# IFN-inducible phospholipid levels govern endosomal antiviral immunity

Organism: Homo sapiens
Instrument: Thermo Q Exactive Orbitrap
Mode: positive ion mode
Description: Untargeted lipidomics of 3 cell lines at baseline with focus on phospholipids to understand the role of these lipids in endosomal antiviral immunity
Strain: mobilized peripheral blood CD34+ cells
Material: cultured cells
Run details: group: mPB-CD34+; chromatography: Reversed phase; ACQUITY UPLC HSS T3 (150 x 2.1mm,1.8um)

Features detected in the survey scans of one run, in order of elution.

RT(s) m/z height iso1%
526 236.0122 9.6e3 -
526 142.9913 9.4e3 -
526 500.9918 9.3e3 -
526 141.1208 8.8e3 -
526 614.9427 8.6e3 -
527 141.1854 9.6e3 -
527 452.3217 7.3e3 -
528 697.6579 8.1e4 46
528 136.7098 7.3e4 -
528 376.2975 6.2e4 28
528 455.2800 4.4e4 27
528 445.3014 2.8e4 -
528 303.3047 2.3e4 -
528 269.2476 1.9e4 -
528 135.9414 1.8e4 -
528 239.9776 1.5e4 -
528 254.2477 1.4e4 -
528 219.0542 1.4e4 -
528 270.2064 1.1e4 -
528 286.9705 9.9e3 -
528 381.2976 8.9e3 -
529 436.3096 4.4e4 -
529 282.2791 1.8e4 -
529 760.5119 1.3e4 -
529 368.9338 8.8e3 -
529 227.2118 8.6e3 -
530 441.2977 6.7e4 26
530 240.9755 2.4e4 -
530 250.2512 1.9e4 -
530 180.9785 1.6e4 -
530 169.1775 1.4e4 -
530 282.9496 1.3e4 -
530 810.5249 1.3e4 -
530 630.4939 1.2e4 -
530 328.1861 9.4e3 -
530 332.2911 9.4e3 -
530 357.1470 9.2e3 -
530 272.1855 9.2e3 -
530 182.1654 8.9e3 -
530 210.1968 8.9e3 -
530 244.9328 8.7e3 -
531 477.3690 5.6e4 -
531 506.4208 2.7e4 31
531 201.0628 2.6e4 -
531 520.4363 2.0e4 -
531 597.0105 9.5e3 -
531 216.9814 1.1e4 -
531 209.1538 8.9e3 -
533 251.2603 2.5e4 -
533 277.9220 1.2e4 -
533 168.1578 1.1e4 -
533 156.0788 8.6e3 -
533 192.0069 8.5e3 -
533 199.0254 8.2e3 -
533 420.4048 2.0e4 -
533 478.3720 1.8e4 -
533 461.4314 1.4e4 -
533 218.0456 1.2e4 -
533 197.2109 1.1e4 -
533 359.2405 1.0e4 -
533 455.3483 1.0e4 -
533 222.0650 8.2e3 -
534 127.1193 1.1e4 -
534 206.9698 7.9e3 -
535 139.0180 1.1e4 -
535 272.2584 1.1e4 -
535 418.9888 1.0e4 -
535 289.9318 1.0e4 -
536 854.5768 5.2e4 50
536 281.9521 3.3e4 -
536 859.5302 3.2e4 60
536 285.9758 9.6e3 -
536 164.1284 7.6e3 -
537 837.5482 2.5e4 44
537 881.5120 1.7e4 -
537 154.1230 1.1e4 -
537 175.9548 8.9e3 -
537 220.9712 8.4e3 -
537 752.5223 8.3e3 -
537 263.0667 8.0e3 -
538 141.1329 3.1e4 -
538 936.5658 2.3e4 -
538 957.5433 1.7e4 -
538 204.0525 9.4e3 -
538 885.5460 1.1e5 50
538 159.0329 3.8e4 -
538 469.4250 1.7e4 -
538 901.5145 1.0e4 -
538 471.3422 1.0e4 -
538 150.1278 9.9e3 -
538 155.1069 7.7e3 -
540 577.5190 8.6e4 40
540 449.3602 6.8e4 26
540 863.5641 6.7e4 56
540 427.3783 6.1e4 26
540 766.5590 5.2e4 41
540 907.5287 4.5e4 46
540 771.5146 4.1e4 -
540 488.3947 3.5e4 -
540 155.1596 3.2e4 -
540 169.1338 8.8e3 -
540 182.0319 8.1e3 -
540 132.1219 7.8e3 -
540 359.3517 1.7e4 -
540 786.5274 1.5e4 -
540 375.3945 1.1e4 -
540 644.9322 9.4e3 -
542 925.5149 6.6e4 59
542 1016.5055 5.9e4 50
542 944.4831 5.7e4 69
542 943.4837 3.2e4 -
542 341.3052 2.8e4 -
542 947.5023 2.4e4 -
542 169.1772 1.5e4 -
542 177.0435 9.9e3 -
542 259.0967 9.8e3 -
542 265.2757 9.4e3 -
542 728.5226 2.9e4 39
542 1226.8068 2.1e4 -
542 237.1374 1.1e4 -
542 176.1395 1.0e4 -
542 242.2479 7.9e3 -
543 930.6064 8.3e4 50
543 678.5063 6.7e4 39
543 653.5505 5.3e4 41
543 935.5618 4.4e4 -
543 697.5255 3.6e4 -
543 913.5807 2.1e4 -
543 384.3343 1.2e4 -
543 239.1490 8.4e3 -
544 792.5746 2.1e4 -
544 172.9757 1.4e4 -
544 503.3769 9.8e3 -
544 257.2670 8.9e3 -
545 736.5126 1.6e4 -
545 711.4935 1.3e4 -
545 204.0896 9.1e3 -
545 433.3313 1.2e5 31
545 491.3848 3.1e4 -
545 455.3131 2.7e4 35
545 644.5105 1.1e4 -
545 160.0066 9.0e3 -
547 169.1773 1.6e4 -
547 249.2667 1.2e4 -
547 277.9219 1.1e4 -
547 762.5282 9.3e4 39
547 155.1478 4.1e4 -
547 175.0643 2.6e4 -
547 784.5105 2.4e4 -
547 220.0335 2.0e4 -
547 180.0453 1.6e4 -
547 458.4203 1.1e4 -
547 395.3116 1.0e4 -
549 701.5590 6.3e4 51
549 723.5402 1.8e4 -
549 155.1649 1.2e4 -
549 500.9919 8.4e3 -
549 282.9496 8.3e3 -
549 629.5502 1.3e5 45
549 911.5611 1.1e5 46
549 705.5258 8.2e4 -
549 889.5794 6.5e4 48
549 726.5041 4.5e4 -
549 933.5436 4.1e4 51
549 474.4154 1.8e4 -
549 197.0220 1.8e4 -
549 516.9661 1.7e4 -
549 192.0069 9.8e3 -
549 185.2013 9.5e3 -
549 184.8891 7.4e3 -
550 479.3709 5.0e4 32
550 200.0345 4.2e4 -
550 463.3759 3.9e4 31
550 653.5500 2.8e4 -
550 286.9308 2.2e4 -
550 778.5360 1.6e4 -
550 578.9032 1.0e4 -
550 167.0341 7.8e3 -
551 441.3939 3.8e4 -
551 270.9568 3.3e4 -
551 254.9827 3.1e4 -
551 439.3782 2.7e4 -
551 235.2505 1.8e4 -
551 483.4409 1.4e4 -
551 215.0101 1.2e4 -
551 597.0109 1.1e4 -
551 386.3992 1.1e4 -
551 285.9756 1.0e4 -
551 241.0110 9.8e3 -
551 387.1804 9.3e3 -
551 206.9697 8.6e3 -
552 219.1268 5.0e4 -
552 202.0925 4.4e4 -
552 804.5534 4.3e4 44
552 161.0143 4.1e4 -
552 204.9540 2.2e4 -
552 158.0118 2.1e4 -
552 706.5289 1.8e4 -
552 811.5274 1.7e4 -
552 216.0530 1.7e4 -
552 727.5080 1.6e4 -
552 302.1964 1.4e4 -
552 143.9810 1.3e4 -
552 250.9032 9.7e3 -
552 132.1809 9.4e3 -
553 788.5437 1.1e5 47
553 200.0958 8.0e4 -
553 776.5193 5.1e4 56
553 217.1113 4.7e4 -
553 834.5250 2.7e4 -
553 140.9958 2.3e4 -
553 365.1055 2.1e4 -
553 314.2845 1.6e4 -
553 832.5085 1.5e4 -
553 264.1572 1.2e4 -
553 184.0030 1.1e4 -
553 175.9547 9.5e3 -
553 222.0649 8.6e3 -
554 838.5589 6.6e4 58
554 198.0802 3.6e4 -
554 203.0340 2.2e4 -
554 183.1747 1.0e4 -
554 209.1537 9.4e3 -
554 141.9834 8.1e4 -
554 340.3938 4.0e4 27
554 235.2284 1.8e4 -
554 249.2432 1.6e4 -
554 861.5437 1.4e4 -
554 466.9107 1.2e4 -
554 155.1336 1.1e4 -
554 235.1220 1.0e4 -
554 357.1471 9.2e3 -
556 655.5659 1.1e5 46
556 937.5774 9.9e4 54
556 752.5198 8.6e4 43
556 915.5953 5.2e4 63
556 959.5590 3.1e4 -
556 203.0878 2.5e4 -
556 154.1230 1.2e4 -
556 227.2116 1.1e4 -
556 865.5797 7.6e4 55
556 689.5590 4.4e4 -
556 909.5442 3.7e4 48
556 837.4974 1.6e4 -
556 263.1705 1.3e4 -
556 199.9492 1.0e4 -
556 156.0787 9.0e3 -
556 496.9000 8.9e3 -
556 858.5224 8.7e3 -
557 887.5611 1.2e5 51
558 802.5354 9.2e4 48
558 658.5258 4.5e4 40
558 887.5131 1.9e4 -
558 220.0937 1.8e4 -
558 663.4800 1.6e4 -
558 134.1176 1.1e4 -
558 413.2663 9.5e3 -
559 505.4002 1.1e5 35
559 218.0323 7.7e4 -
559 534.4519 5.1e4 33
559 548.4676 3.7e4 42
559 860.5406 2.5e4 -
559 177.0799 2.4e4 -
559 248.0653 1.5e4 -
559 289.9316 1.2e4 -
559 129.1298 8.8e3 -
560 469.3290 1.1e5 30
560 852.5506 2.4e4 -
560 712.4909 1.9e4 -
560 688.4913 1.6e4 -
560 192.0069 1.1e4 -
560 260.0809 9.4e3 -
561 830.5692 1.1e5 61
561 159.0189 1.0e5 -
561 255.0177 1.6e4 -
561 441.2973 1.0e4 -
561 589.4609 1.3e5 36
561 340.3575 1.1e5 21
561 553.3897 5.8e4 -
561 217.0118 3.9e4 -
561 632.5283 3.7e4 -
561 718.5379 3.1e4 48
561 220.0026 1.8e4 -
561 263.0915 1.7e4 -
561 194.9605 1.5e4 -
561 244.1909 1.1e4 -
561 157.0536 1.1e4 -
561 263.0665 9.8e3 -
563 778.5352 8.5e4 45
563 427.3784 6.9e4 32
563 814.5593 5.6e4 53
563 485.4315 4.2e4 -
563 449.3569 2.2e4 -
563 444.4048 2.1e4 -
563 222.0398 1.4e4 -
563 218.0455 1.0e4 -
563 828.5509 1.2e5 56
563 738.5067 1.1e5 40
563 1210.8136 5.6e4 94
563 220.0277 3.2e4 -
563 760.4885 2.8e4 -
563 192.9445 2.2e4 -
563 664.5275 1.7e4 -
565 564.4294 9.2e4 36
565 1263.8306 4.9e4 89
565 569.3848 4.7e4 -
565 605.4558 3.9e4 -
565 714.5072 3.8e4 -
565 913.5287 2.3e4 67
565 169.1775 1.8e4 -
565 285.2254 1.0e4 -
565 141.1476 8.9e3 -
566 218.0700 8.2e4 -
566 219.0654 5.8e4 -
566 235.2332 3.8e4 -
566 768.5533 3.5e4 58
566 369.3516 2.2e4 -
566 764.5446 1.7e4 -
566 235.9869 1.7e4 -
566 628.9585 1.5e4 -
566 266.1729 1.3e4 -
566 155.1752 1.1e4 -
566 243.0320 1.0e4 -
567 516.4263 7.5e4 -
567 219.0405 1.7e4 -
567 227.2007 1.1e4 -
568 155.1478 4.8e4 -
568 863.5129 1.9e4 -
568 462.3660 1.7e4 -
568 183.1770 1.1e4 -
569 840.5739 8.3e4 56
569 744.5540 4.7e4 47
569 132.1331 2.8e4 -
569 895.5116 2.2e4 -
569 169.1640 1.7e4 -
569 155.1182 1.6e4 -
569 519.4160 1.4e4 -
569 134.1451 1.4e4 -
569 863.5593 1.4e4 -
569 183.1770 1.3e4 -
569 316.2120 1.2e4 -
569 186.1490 1.2e4 -
570 820.5153 4.7e4 51
570 726.0583 4.4e4 -
570 783.5179 4.1e4 -
570 794.5685 4.0e4 58
570 742.5315 3.9e4 -
570 801.5432 3.5e4 -
570 279.1480 3.2e4 -
570 260.1534 3.2e4 -
570 804.5149 2.6e4 -
570 401.2808 2.4e4 -
570 819.5145 2.4e4 -
570 796.4694 2.1e4 -
570 825.4804 2.0e4 -
570 785.5141 1.8e4 -
570 141.0918 1.6e4 -
570 425.3625 1.6e4 -
570 236.0425 1.3e4 -
570 282.2543 1.2e4 -
570 126.0916 1.1e4 -
570 759.5623 1.1e4 -
570 812.5419 9.4e4 48
570 856.5841 6.0e4 59
570 461.3623 6.0e4 -
570 672.5413 5.1e4 34
570 813.4975 4.2e4 45
570 786.5015 3.2e4 48
570 823.4878 2.7e4 -
570 761.6283 2.6e4 -
570 528.4989 2.5e4 -
570 244.0607 1.6e4 -
570 267.1954 1.4e4 -
570 155.1646 1.0e4 -
572 855.5686 2.0e4 -
572 677.4961 1.8e4 -
572 172.1526 1.4e4 -
572 174.1279 1.0e4 -
572 141.1025 9.8e3 -
572 279.1845 1.9e4 -
572 221.9794 1.6e4 -
572 842.5806 1.6e4 -
572 203.0088 1.4e4 -
573 160.0168 7.5e4 -
573 477.3916 4.6e4 -
573 455.4094 4.3e4 -
573 770.5682 3.0e4 -
573 882.6006 2.2e4 -
573 302.1964 1.4e4 -
573 816.5745 1.3e4 -
573 285.2253 1.0e4 -
573 285.9758 9.3e3 -
574 839.5126 1.0e5 49
574 836.5411 3.1e4 45
574 812.4925 1.7e4 -
574 203.9714 1.4e4 -
575 729.5901 4.9e4 37
575 159.0079 1.3e4 -
575 271.2269 1.2e4 -
575 770.5097 3.2e4 -
